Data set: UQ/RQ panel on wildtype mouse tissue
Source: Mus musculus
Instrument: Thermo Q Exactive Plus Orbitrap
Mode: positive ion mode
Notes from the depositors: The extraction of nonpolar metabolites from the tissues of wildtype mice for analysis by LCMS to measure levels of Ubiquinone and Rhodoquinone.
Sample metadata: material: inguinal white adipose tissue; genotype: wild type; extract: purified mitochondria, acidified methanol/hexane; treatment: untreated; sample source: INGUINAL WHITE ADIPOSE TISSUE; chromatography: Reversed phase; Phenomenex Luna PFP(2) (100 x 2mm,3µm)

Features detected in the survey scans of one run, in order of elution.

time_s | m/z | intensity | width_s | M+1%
578 | 863.625 | 1.7e4 | 3 | 57
578 | 905.614 | 1.6e4 | 2 | -
578 | 630.623 | 1.6e4 | 2 | -
578 | 836.581 | 1.6e4 | 6 | -
578 | 746.559 | 1.6e4 | 9 | -
578 | 639.621 | 1.3e4 | 1 | -
578 | 901.694 | 1.3e4 | 2 | -
578 | 802.596 | 1.3e4 | 3 | -
579 | 870.718 | 3.5e4 | 9 | -
579 | 872.765 | 1.8e4 | 2 | -
579 | 858.666 | 1.7e4 | 7 | -
579 | 819.596 | 1.5e4 | 7 | -
579 | 801.593 | 1.5e4 | 6 | -
579 | 702.531 | 1.7e4 | 5 | -
579 | 914.731 | 1.5e4 | 2 | -
579 | 817.468 | 1.4e4 | 2 | -
579 | 738.529 | 1.3e4 | 3 | -
579 | 702.413 | 2.0e4 | 11 | -
579 | 669.624 | 2.3e4 | 22 | -
579 | 874.797 | 1.3e4 | 1 | -
579 | 617.471 | 1.3e4 | 4 | -
580 | 811.576 | 1.5e4 | 1 | -
580 | 927.710 | 1.8e4 | 4 | -
580 | 898.751 | 4.0e4 | 10 | 45
580 | 879.593 | 2.1e4 | 4 | -
580 | 645.508 | 2.0e4 | 33 | 22
580 | 872.773 | 1.7e4 | 2 | -
580 | 887.707 | 1.6e4 | 5 | -
580 | 746.556 | 1.5e4 | 5 | -
580 | 842.679 | 1.3e4 | 2 | -
580 | 610.633 | 5.0e4 | 2 | -
580 | 632.637 | 1.3e4 | 9 | 51
580 | 910.696 | 5.0e4 | 74 | -
580 | 610.617 | 4.6e4 | 2 | 47
580 | 881.643 | 3.3e4 | 6 | -
580 | 925.731 | 2.4e4 | 3 | -
580 | 889.664 | 2.3e4 | 7 | -
580 | 811.563 | 1.8e4 | 4 | -
580 | 951.691 | 1.7e4 | 2 | -
580 | 944.722 | 1.6e4 | 3 | -
580 | 928.721 | 1.5e4 | 2 | -
580 | 858.669 | 1.5e4 | 3 | -
580 | 629.501 | 1.6e4 | 21 | -
580 | 689.525 | 1.5e4 | 4 | -
580 | 967.714 | 1.4e4 | 2 | -
580 | 601.464 | 1.3e4 | 2 | -
581 | 939.725 | 2.4e4 | 3 | 58
581 | 969.725 | 1.5e4 | 10 | 84
581 | 788.603 | 1.4e4 | 2 | -
581 | 721.493 | 1.4e4 | 1 | -
581 | 749.539 | 1.3e4 | 5 | -
581 | 877.732 | 1.6e4 | 4 | 68
581 | 775.584 | 1.5e4 | 1 | -
581 | 751.537 | 2.0e4 | 1 | -
581 | 731.484 | 2.0e4 | 5 | -
581 | 874.792 | 1.6e4 | 1 | -
581 | 843.683 | 1.6e4 | 4 | -
581 | 799.584 | 1.6e4 | 7 | -
581 | 840.665 | 1.4e4 | 1 | -
581 | 661.495 | 1.5e4 | 2 | -
581 | 629.494 | 1.4e4 | 1 | -
582 | 616.586 | 4.7e4 | 86 | -
582 | 753.512 | 1.8e4 | 6 | -
582 | 925.725 | 1.6e4 | 2 | -
582 | 639.406 | 1.4e4 | 1 | -
582 | 837.595 | 1.4e4 | 1 | -
582 | 796.529 | 2.3e4 | 1 | -
582 | 704.519 | 2.3e4 | 13 | -
582 | 748.542 | 2.2e4 | 2 | -
582 | 857.668 | 1.3e4 | 1 | -
582 | 608.388 | 2.8e4 | 1 | 31
582 | 649.442 | 1.7e4 | 3 | -
582 | 652.418 | 2.5e4 | 1 | -
582 | 613.342 | 1.9e4 | 1 | -
582 | 657.369 | 1.9e4 | 1 | -
582 | 696.431 | 1.8e4 | 1 | -
582 | 643.401 | 1.4e4 | 1 | -
582 | 854.576 | 2.4e4 | 1 | -
582 | 868.709 | 2.1e4 | 1 | -
582 | 687.434 | 1.7e4 | 2 | -
582 | 896.736 | 3.7e4 | 1 | -
582 | 911.719 | 3.3e4 | 1 | -
582 | 788.630 | 2.9e4 | 1 | -
582 | 792.570 | 2.3e4 | 3 | -
582 | 730.570 | 1.3e4 | 1 | -
583 | 886.766 | 2.2e4 | 1 | -
583 | 601.518 | 1.9e4 | 3 | 53
583 | 808.586 | 1.6e4 | 1 | -
583 | 643.907 | 1.4e4 | 1 | -
583 | 768.549 | 2.1e4 | 1 | -
583 | 898.574 | 1.7e4 | 1 | -
583 | 903.774 | 1.7e4 | 1 | -
583 | 915.709 | 1.6e4 | 1 | -
583 | 650.438 | 1.6e4 | 2 | -
583 | 784.595 | 1.6e4 | 2 | -
583 | 837.611 | 1.6e4 | 2 | -
583 | 899.777 | 1.4e4 | 1 | -
583 | 760.591 | 3.4e4 | 3 | -
583 | 809.582 | 1.7e4 | 2 | -
583 | 686.408 | 1.5e4 | 2 | -
